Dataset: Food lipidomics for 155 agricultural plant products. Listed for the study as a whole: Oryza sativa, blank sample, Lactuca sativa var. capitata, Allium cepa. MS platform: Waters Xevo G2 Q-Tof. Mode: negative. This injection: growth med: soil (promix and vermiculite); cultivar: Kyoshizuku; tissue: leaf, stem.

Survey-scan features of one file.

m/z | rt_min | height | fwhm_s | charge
120.0559 | 11.48 | 2.7e2 | 2 | -
124.0536 | 11.48 | 2.5e2 | 2 | -
938.5409 | 11.48 | 2.4e2 | 3 | -
691.4310 | 11.49 | 5.2e2 | 2 | -
732.4437 | 11.49 | 3.3e2 | 2 | -
670.4636 | 11.50 | 4.3e2 | 2 | -
142.8838 | 11.50 | 4.1e2 | 3 | -
694.4527 | 11.50 | 3.7e2 | 3 | -
734.4580 | 11.50 | 3.7e2 | 2 | -
672.4681 | 11.50 | 2.8e2 | 3 | 1
695.4650 | 11.50 | 5.4e2 | 4 | -
136.0504 | 11.50 | 2.6e2 | 1 | -
939.5175 | 11.50 | 2.4e2 | 1 | -
106.0400 | 11.51 | 2.1e2 | 3 | -
201.9564 | 11.51 | 2.1e2 | 3 | -
146.9691 | 11.52 | 4.9e2 | 3 | -
692.4445 | 11.52 | 3.1e2 | 2 | -
320.7197 | 11.52 | 3.0e2 | 3 | -
697.4885 | 11.52 | 2.4e2 | 3 | -
162.8942 | 11.52 | 3.2e2 | 4 | -
735.4630 | 11.52 | 2.2e2 | 2 | -
182.8601 | 11.52 | 2.0e2 | 3 | -
146.9654 | 11.52 | 5.1e2 | 4 | -
144.8814 | 11.53 | 4.0e2 | 2 | -
219.8450 | 11.53 | 5.3e2 | 2 | -
199.8076 | 11.54 | 2.8e2 | 3 | -
299.2001 | 11.54 | 4.3e2 | 4 | -
691.4395 | 11.55 | 6.2e2 | 8 | -
756.4371 | 11.55 | 3.4e2 | 5 | -
754.4247 | 11.55 | 3.3e2 | 2 | -
951.5260 | 11.55 | 2.5e2 | 1 | -
952.5191 | 11.55 | 2.4e2 | 2 | -
694.4598 | 11.55 | 3.4e2 | 7 | -
136.0517 | 11.56 | 3.0e2 | 3 | -
159.9795 | 11.56 | 1.9e2 | 3 | -
231.9367 | 11.56 | 2.1e2 | 2 | -
197.8088 | 11.57 | 5.2e2 | 12 | -
219.8554 | 11.57 | 2.6e2 | 1 | -
142.8803 | 11.57 | 2.0e2 | 3 | -
106.0396 | 11.57 | 2.5e2 | 2 | -
319.2292 | 11.57 | 2.4e2 | 1 | -
159.8907 | 11.57 | 2.4e2 | 1 | -
123.0559 | 11.57 | 3.1e2 | 3 | -
187.9448 | 11.57 | 2.5e2 | 5 | -
937.5396 | 11.57 | 2.4e2 | 3 | 1
101.9345 | 11.58 | 2.3e2 | 2 | -
732.4567 | 11.58 | 2.2e2 | 2 | -
221.8424 | 11.59 | 6.3e2 | 3 | -
672.4643 | 11.59 | 5.8e2 | 1 | -
106.0439 | 11.59 | 2.8e2 | 1 | -
159.9754 | 11.60 | 2.2e2 | 2 | -
180.8655 | 11.60 | 2.0e2 | 2 | -
937.5253 | 11.60 | 2.0e2 | 3 | -
692.4478 | 11.60 | 3.5e2 | 2 | -
939.5293 | 11.60 | 2.1e2 | 3 | -
320.7176 | 11.61 | 3.2e2 | 3 | -
182.8398 | 11.61 | 2.8e2 | 1 | -
756.4504 | 11.61 | 2.7e2 | 2 | -
144.8809 | 11.62 | 4.8e2 | 2 | -
219.8447 | 11.62 | 2.4e2 | 1 | -
694.4548 | 11.62 | 3.4e2 | 2 | -
159.9777 | 11.62 | 2.1e2 | 2 | -
692.4327 | 11.63 | 3.2e2 | 2 | -
732.4492 | 11.64 | 3.0e2 | 5 | -
727.4109 | 11.64 | 2.5e2 | 1 | -
162.8951 | 11.64 | 2.2e2 | 1 | -
134.0354 | 11.65 | 3.2e2 | 2 | -
199.8077 | 11.65 | 2.9e2 | 2 | -
697.4857 | 11.65 | 3.1e2 | 2 | -
756.4547 | 11.65 | 3.1e2 | 2 | -
698.4819 | 11.65 | 3.1e2 | 1 | -
187.9409 | 11.65 | 2.5e2 | 1 | -
324.7106 | 11.66 | 3.5e2 | 2 | -
123.0569 | 11.66 | 3.3e2 | 4 | -
691.4332 | 11.67 | 6.3e2 | 3 | 1
195.8163 | 11.67 | 3.5e2 | 3 | -
322.7118 | 11.67 | 5.5e2 | 4 | -
696.4557 | 11.67 | 2.2e2 | 2 | -
142.8851 | 11.68 | 3.7e2 | 5 | -
696.4663 | 11.68 | 2.4e2 | 1 | -
219.8460 | 11.70 | 3.1e2 | 3 | -
938.5455 | 11.70 | 2.2e2 | 3 | -
180.8453 | 11.70 | 7.9e2 | 2 | -
197.8086 | 11.70 | 6.2e2 | 3 | -
139.0084 | 11.70 | 1.9e2 | 2 | -
758.4758 | 11.71 | 3.7e2 | 3 | -
187.9432 | 11.71 | 3.4e2 | 3 | -
322.7197 | 11.71 | 2.6e2 | 2 | -
243.9041 | 11.71 | 2.2e2 | 2 | -
694.4568 | 11.71 | 5.8e2 | 2 | -
691.4415 | 11.72 | 5.7e2 | 3 | -
137.0111 | 11.72 | 2.0e2 | 3 | -
134.8958 | 11.73 | 2.4e2 | 2 | -
754.4338 | 11.73 | 4.9e2 | 4 | -
116.9301 | 11.73 | 2.4e2 | 1 | -
734.4610 | 11.73 | 2.1e2 | 2 | -
756.4594 | 11.74 | 4.5e2 | 3 | -
121.0433 | 11.74 | 3.4e2 | 3 | -
695.4659 | 11.74 | 5.8e2 | 9 | -
142.8810 | 11.74 | 2.2e2 | 2 | -
101.9337 | 11.75 | 3.7e2 | 2 | -
124.0506 | 11.76 | 3.4e2 | 2 | -
696.4730 | 11.76 | 3.3e2 | 9 | -
938.5576 | 11.77 | 3.2e2 | 1 | -
732.4536 | 11.77 | 2.3e2 | 4 | -
318.7190 | 11.78 | 2.7e2 | 2 | -
754.4430 | 11.78 | 3.6e2 | 3 | 1
144.8838 | 11.79 | 4.0e2 | 5 | -
199.8046 | 11.79 | 3.5e2 | 1 | -
159.9775 | 11.79 | 2.2e2 | 1 | -
322.7151 | 11.79 | 6.5e2 | 3 | -
187.9473 | 11.80 | 2.7e2 | 2 | -
691.4347 | 11.80 | 6.0e2 | 5 | -
698.4832 | 11.80 | 2.3e2 | 2 | -
142.8836 | 11.81 | 3.1e2 | 2 | -
197.8080 | 11.81 | 5.7e2 | 6 | -
195.8119 | 11.81 | 5.4e2 | 2 | -
146.9650 | 11.81 | 7.6e2 | 2 | -
692.4365 | 11.81 | 2.9e2 | 2 | -
199.8009 | 11.82 | 2.8e2 | 2 | -
257.8233 | 11.82 | 2.5e2 | 2 | -
106.0413 | 11.82 | 2.4e2 | 4 | -
299.2003 | 11.82 | 5.6e2 | 10 | -
938.5377 | 11.82 | 2.9e2 | 2 | -
299.1972 | 11.83 | 4.2e2 | 3 | -
123.0577 | 11.83 | 2.6e2 | 7 | -
324.7123 | 11.83 | 2.4e2 | 2 | -
320.7199 | 11.83 | 4.5e2 | 6 | -
134.0361 | 11.84 | 3.2e2 | 2 | -
221.8457 | 11.84 | 2.5e2 | 5 | -
755.4405 | 11.84 | 2.4e2 | 2 | -
146.9694 | 11.84 | 5.7e2 | 2 | -
695.4691 | 11.85 | 5.4e2 | 5 | -
150.0662 | 11.85 | 2.7e2 | 1 | -
692.4252 | 11.85 | 4.4e2 | 1 | -
937.5386 | 11.85 | 2.4e2 | 1 | -
261.8941 | 11.85 | 2.1e2 | 2 | -
670.4653 | 11.86 | 5.9e2 | 3 | -
231.9385 | 11.86 | 2.2e2 | 2 | -
187.9441 | 11.86 | 2.4e2 | 4 | -
221.8420 | 11.86 | 2.2e2 | 2 | -
134.0388 | 11.87 | 4.8e2 | 2 | -
694.4614 | 11.87 | 3.7e2 | 2 | -
124.0536 | 11.87 | 3.2e2 | 2 | -
219.8449 | 11.87 | 3.0e2 | 2 | -
162.0685 | 11.88 | 2.5e2 | 2 | -
322.7138 | 11.88 | 4.1e2 | 4 | -
121.0364 | 11.89 | 2.6e2 | 3 | -
734.4630 | 11.89 | 4.2e2 | 1 | -
732.4522 | 11.89 | 2.9e2 | 3 | -
148.0538 | 11.89 | 2.1e2 | 2 | -
693.4558 | 11.89 | 7.3e2 | 7 | -
754.4415 | 11.89 | 2.2e2 | 1 | -
320.7184 | 11.90 | 4.0e2 | 2 | -
691.4371 | 11.90 | 6.4e2 | 8 | -
324.7113 | 11.91 | 2.8e2 | 4 | -
124.0536 | 11.91 | 2.7e2 | 4 | -
195.8134 | 11.91 | 3.5e2 | 3 | -
123.0559 | 11.92 | 2.4e2 | 2 | -
670.4488 | 11.92 | 4.4e2 | 3 | -
180.8406 | 11.93 | 6.7e2 | 5 | -
756.4489 | 11.93 | 5.2e2 | 4 | -
144.8805 | 11.94 | 3.9e2 | 5 | -
673.4786 | 11.94 | 2.6e2 | 1 | -
139.0146 | 11.95 | 2.4e2 | 4 | -
142.8777 | 11.95 | 2.2e2 | 2 | -
322.7102 | 11.95 | 5.5e2 | 2 | -
299.2054 | 11.96 | 6.0e2 | 5 | -
320.7185 | 11.96 | 5.1e2 | 3 | -
696.4821 | 11.96 | 3.8e2 | 2 | -
106.0407 | 11.96 | 3.6e2 | 3 | -
101.9328 | 11.96 | 3.0e2 | 2 | -
732.4472 | 11.96 | 2.5e2 | 2 | -
197.8059 | 11.96 | 4.3e2 | 1 | -
758.4675 | 11.96 | 2.0e2 | 2 | -
697.4836 | 11.97 | 3.7e2 | 2 | -
187.9503 | 11.97 | 3.3e2 | 2 | -
122.0384 | 11.97 | 3.3e2 | 3 | -
142.8816 | 11.97 | 2.9e2 | 2 | -
485.2875 | 11.97 | 2.2e2 | 3 | -
695.4603 | 11.98 | 6.0e2 | 4 | -
136.0516 | 11.98 | 3.1e2 | 3 | -
107.0244 | 11.98 | 2.6e2 | 1 | -
938.5252 | 11.98 | 2.4e2 | 2 | -
732.4572 | 11.99 | 4.4e2 | 3 | -
734.4685 | 11.99 | 2.7e2 | 3 | -
299.2003 | 11.99 | 4.4e2 | 2 | -
195.8111 | 11.99 | 3.9e2 | 2 | -
732.4335 | 11.99 | 3.6e2 | 2 | -
161.8866 | 11.99 | 2.3e2 | 3 | -
756.4376 | 12.00 | 3.3e2 | 4 | -
106.0440 | 12.00 | 3.2e2 | 1 | -
195.8134 | 12.01 | 3.8e2 | 1 | -
221.8490 | 12.01 | 3.7e2 | 2 | -
672.4752 | 12.01 | 3.3e2 | 3 | -
696.4716 | 12.01 | 2.9e2 | 4 | -
755.4350 | 12.02 | 3.9e2 | 1 | -
692.4394 | 12.02 | 2.7e2 | 2 | -
670.4591 | 12.02 | 5.8e2 | 7 | -
146.9665 | 12.02 | 3.6e2 | 2 | -
778.4483 | 12.02 | 3.0e2 | 2 | -
139.0514 | 12.02 | 2.6e2 | 2 | -
322.7220 | 12.02 | 2.3e2 | 7 | -
754.4336 | 12.03 | 3.7e2 | 4 | -
322.7149 | 12.03 | 2.1e2 | 2 | -
320.7211 | 12.03 | 3.6e2 | 2 | -
697.4886 | 12.03 | 2.7e2 | 2 | -
695.4706 | 12.04 | 7.9e2 | 2 | -
758.4626 | 12.04 | 2.1e2 | 2 | -
691.4452 | 12.04 | 5.9e2 | 3 | -
694.4639 | 12.04 | 4.0e2 | 3 | -
123.0569 | 12.04 | 2.0e2 | 7 | -
195.8097 | 12.05 | 3.7e2 | 3 | -
130.0409 | 12.05 | 3.2e2 | 3 | -
937.5357 | 12.06 | 3.0e2 | 2 | -
729.4263 | 12.06 | 2.0e2 | 4 | -
699.5048 | 12.06 | 2.5e2 | 3 | -
197.8088 | 12.07 | 5.4e2 | 5 | -
187.9448 | 12.07 | 2.8e2 | 5 | -
162.8896 | 12.07 | 2.5e2 | 1 | -
320.7157 | 12.07 | 3.4e2 | 8 | -
199.8096 | 12.07 | 2.5e2 | 1 | -
938.5385 | 12.07 | 2.2e2 | 2 | -
125.0356 | 12.08 | 2.0e2 | 2 | -
695.4713 | 12.08 | 6.4e2 | 4 | -
734.4596 | 12.08 | 2.0e2 | 1 | -
199.8050 | 12.08 | 3.0e2 | 1 | -
139.0085 | 12.08 | 2.6e2 | 2 | -
106.0380 | 12.09 | 3.6e2 | 1 | -
142.8838 | 12.09 | 3.3e2 | 4 | -
755.4312 | 12.09 | 2.1e2 | 3 | -
691.4329 | 12.09 | 7.7e2 | 7 | -
159.9822 | 12.10 | 3.7e2 | 2 | -
756.4536 | 12.10 | 2.4e2 | 3 | -
124.0512 | 12.10 | 2.4e2 | 3 | -
696.4793 | 12.10 | 2.2e2 | 2 | -
937.5359 | 12.10 | 2.0e2 | 2 | -
322.7149 | 12.10 | 3.9e2 | 4 | -
137.0389 | 12.10 | 2.3e2 | 1 | -
144.8829 | 12.11 | 3.8e2 | 2 | -
732.4568 | 12.11 | 3.4e2 | 2 | -
320.7222 | 12.11 | 3.3e2 | 2 | -
243.8991 | 12.11 | 2.3e2 | 2 | -
778.4272 | 12.11 | 2.2e2 | 2 | -
299.2046 | 12.11 | 4.9e2 | 2 | -
159.9762 | 12.11 | 2.9e2 | 2 | -
697.4777 | 12.11 | 2.4e2 | 2 | -
694.4592 | 12.13 | 4.6e2 | 5 | -
694.4491 | 12.13 | 4.4e2 | 1 | -
670.4532 | 12.14 | 5.8e2 | 6 | -
299.2023 | 12.14 | 5.2e2 | 3 | -
116.9262 | 12.14 | 2.5e2 | 3 | -
204.9427 | 12.14 | 2.3e2 | 1 | -
158.9740 | 12.15 | 5.9e2 | 2 | -
142.8802 | 12.15 | 4.0e2 | 2 | -
164.8409 | 12.15 | 3.0e2 | 2 | -
187.9392 | 12.15 | 3.2e2 | 2 | -
692.4351 | 12.15 | 2.2e2 | 2 | -
320.7175 | 12.15 | 3.6e2 | 3 | -
221.8450 | 12.15 | 2.3e2 | 3 | -
754.4302 | 12.16 | 4.4e2 | 9 | -
937.5271 | 12.16 | 3.6e2 | 2 | -
144.8801 | 12.17 | 4.1e2 | 6 | -
142.8841 | 12.17 | 3.3e2 | 2 | -
672.4669 | 12.18 | 4.5e2 | 4 | -
938.5448 | 12.18 | 2.8e2 | 4 | -
734.4707 | 12.18 | 3.9e2 | 3 | -
124.0516 | 12.18 | 2.3e2 | 2 | -
691.4378 | 12.18 | 6.2e2 | 6 | -
146.9655 | 12.18 | 5.9e2 | 3 | -
195.8080 | 12.18 | 2.9e2 | 2 | -
146.9616 | 12.19 | 5.0e2 | 2 | -
107.0232 | 12.19 | 3.0e2 | 1 | -
191.8602 | 12.19 | 2.1e2 | 2 | -
180.8624 | 12.19 | 2.0e2 | 2 | -
694.4579 | 12.20 | 4.0e2 | 3 | -
692.4402 | 12.20 | 3.0e2 | 3 | -
320.7152 | 12.20 | 3.0e2 | 3 | -
696.4701 | 12.21 | 2.8e2 | 4 | -
673.4749 | 12.21 | 2.1e2 | 2 | -
319.2299 | 12.21 | 2.2e2 | 3 | -
755.4469 | 12.22 | 2.0e2 | 3 | -
195.8119 | 12.22 | 4.2e2 | 8 | -
672.4652 | 12.23 | 4.5e2 | 3 | -
756.4407 | 12.23 | 3.3e2 | 4 | -
485.2812 | 12.23 | 2.4e2 | 1 | -
121.0384 | 12.24 | 2.5e2 | 2 | -
137.0304 | 12.24 | 2.5e2 | 3 | -
243.8992 | 12.24 | 2.2e2 | 2 | -
732.4537 | 12.25 | 6.4e2 | 1 | -
699.5048 | 12.25 | 2.1e2 | 2 | -
673.4859 | 12.26 | 1.9e2 | 3 | -
756.4569 | 12.27 | 4.5e2 | 2 | -
322.7170 | 12.27 | 3.4e2 | 3 | -
937.5376 | 12.27 | 2.9e2 | 5 | -
133.0439 | 12.28 | 2.7e2 | 1 | -
136.0535 | 12.28 | 2.6e2 | 2 | -
124.0516 | 12.28 | 2.0e2 | 4 | -
695.4712 | 12.28 | 5.4e2 | 6 | -
144.8785 | 12.28 | 3.8e2 | 4 | -
732.4472 | 12.28 | 2.6e2 | 2 | -
778.4344 | 12.28 | 2.4e2 | 2 | -
134.0365 | 12.29 | 2.9e2 | 3 | -
324.7103 | 12.30 | 3.8e2 | 2 | -
694.4520 | 12.30 | 5.0e2 | 3 | -
101.9345 | 12.31 | 3.6e2 | 2 | -
692.4326 | 12.31 | 2.6e2 | 3 | -
195.8105 | 12.31 | 2.6e2 | 2 | -
142.8846 | 12.31 | 3.5e2 | 7 | -
756.4376 | 12.31 | 3.4e2 | 3 | -
106.0410 | 12.32 | 3.6e2 | 2 | -
110.0406 | 12.33 | 3.3e2 | 2 | -
107.0272 | 12.33 | 3.0e2 | 1 | -
696.4475 | 12.33 | 3.0e2 | 2 | -
694.4648 | 12.33 | 4.1e2 | 2 | -
732.4556 | 12.33 | 3.0e2 | 2 | -
187.9405 | 12.33 | 3.0e2 | 4 | -
299.8673 | 12.33 | 2.1e2 | 2 | -
134.0354 | 12.34 | 2.8e2 | 1 | -
758.4693 | 12.34 | 2.0e2 | 3 | -
182.8354 | 12.35 | 2.2e2 | 2 | -
697.4808 | 12.35 | 2.1e2 | 5 | -
199.8049 | 12.36 | 2.5e2 | 5 | -
939.5349 | 12.36 | 2.2e2 | 2 | -
138.0174 | 12.36 | 2.0e2 | 2 | -
691.4382 | 12.36 | 6.9e2 | 5 | -
696.4648 | 12.36 | 2.6e2 | 2 | -
195.8141 | 12.37 | 4.1e2 | 3 | -
299.2039 | 12.37 | 5.1e2 | 3 | -
756.4492 | 12.37 | 4.2e2 | 2 | -
951.5182 | 12.37 | 3.1e2 | 4 | -
430.6295 | 12.38 | 2.7e2 | 2 | -
148.0520 | 12.38 | 2.3e2 | 4 | -
299.1994 | 12.38 | 6.0e2 | 4 | -
672.4683 | 12.38 | 3.7e2 | 9 | -
127.0501 | 12.38 | 3.0e2 | 2 | -
286.7551 | 12.38 | 2.3e2 | 2 | -
735.4912 | 12.38 | 2.0e2 | 3 | -
122.0338 | 12.38 | 1.9e2 | 3 | -
146.9671 | 12.39 | 2.8e2 | 3 | -
130.0391 | 12.39 | 2.2e2 | 3 | -
199.8079 | 12.39 | 2.9e2 | 3 | -
952.5216 | 12.39 | 2.3e2 | 2 | -
106.0426 | 12.39 | 2.0e2 | 3 | -
139.0108 | 12.40 | 2.1e2 | 4 | -
695.4647 | 12.41 | 5.9e2 | 2 | -
219.8473 | 12.41 | 4.2e2 | 5 | -
670.4513 | 12.41 | 5.0e2 | 3 | -
121.0403 | 12.42 | 3.0e2 | 2 | -
318.7227 | 12.42 | 2.9e2 | 2 | -
732.4373 | 12.42 | 2.5e2 | 2 | -
123.0599 | 12.42 | 2.3e2 | 3 | -
257.8200 | 12.42 | 2.2e2 | 3 | -
756.4519 | 12.43 | 3.9e2 | 1 | -
694.4489 | 12.43 | 5.5e2 | 2 | -
695.4707 | 12.44 | 5.2e2 | 5 | -
778.4306 | 12.44 | 2.0e2 | 2 | -
691.4579 | 12.45 | 3.0e2 | 2 | -
182.8373 | 12.45 | 2.2e2 | 3 | -
119.9454 | 12.45 | 4.9e2 | 1 | -
195.8100 | 12.45 | 5.7e2 | 1 | -
159.0622 | 12.46 | 2.9e2 | 2 | -
195.8143 | 12.47 | 3.7e2 | 3 | -
320.7183 | 12.47 | 3.6e2 | 7 | -
123.0566 | 12.47 | 3.3e2 | 1 | -
144.8787 | 12.47 | 4.4e2 | 4 | -
732.4501 | 12.47 | 3.6e2 | 3 | -
106.0448 | 12.47 | 3.6e2 | 2 | -
221.8412 | 12.47 | 2.5e2 | 2 | -
142.8820 | 12.48 | 3.1e2 | 2 | -
778.4298 | 12.48 | 2.4e2 | 1 | -
732.4628 | 12.48 | 3.5e2 | 3 | -
696.4739 | 12.50 | 2.9e2 | 2 | -
673.4782 | 12.50 | 2.5e2 | 2 | -
197.8072 | 12.50 | 5.7e2 | 5 | -
697.4930 | 12.50 | 2.5e2 | 2 | -
101.9353 | 12.50 | 1.9e2 | 3 | -
937.5386 | 12.51 | 3.0e2 | 2 | -
158.9753 | 12.51 | 7.8e2 | 12 | -
754.4313 | 12.51 | 3.5e2 | 6 | -
199.8079 | 12.52 | 3.1e2 | 2 | -
137.0359 | 12.52 | 2.0e2 | 2 | -
672.4601 | 12.52 | 6.2e2 | 1 | -
139.0107 | 12.53 | 3.4e2 | 2 | -
159.9750 | 12.53 | 3.3e2 | 2 | -
322.7160 | 12.53 | 3.8e2 | 5 | -
694.4581 | 12.53 | 2.9e2 | 1 | -
320.7300 | 12.54 | 2.4e2 | 2 | -
139.0044 | 12.54 | 1.9e2 | 1 | -
146.9675 | 12.54 | 4.3e2 | 5 | -
320.7141 | 12.54 | 4.2e2 | 8 | -
692.4472 | 12.54 | 2.9e2 | 1 | -
672.4733 | 12.55 | 4.9e2 | 4 | -
195.8120 | 12.55 | 4.4e2 | 2 | -
121.0417 | 12.55 | 2.2e2 | 5 | -
734.4581 | 12.55 | 4.3e2 | 3 | -
144.8802 | 12.56 | 4.4e2 | 5 | -
124.0504 | 12.56 | 2.9e2 | 2 | -
106.0383 | 12.56 | 2.4e2 | 3 | -
695.4635 | 12.58 | 6.0e2 | 8 | -
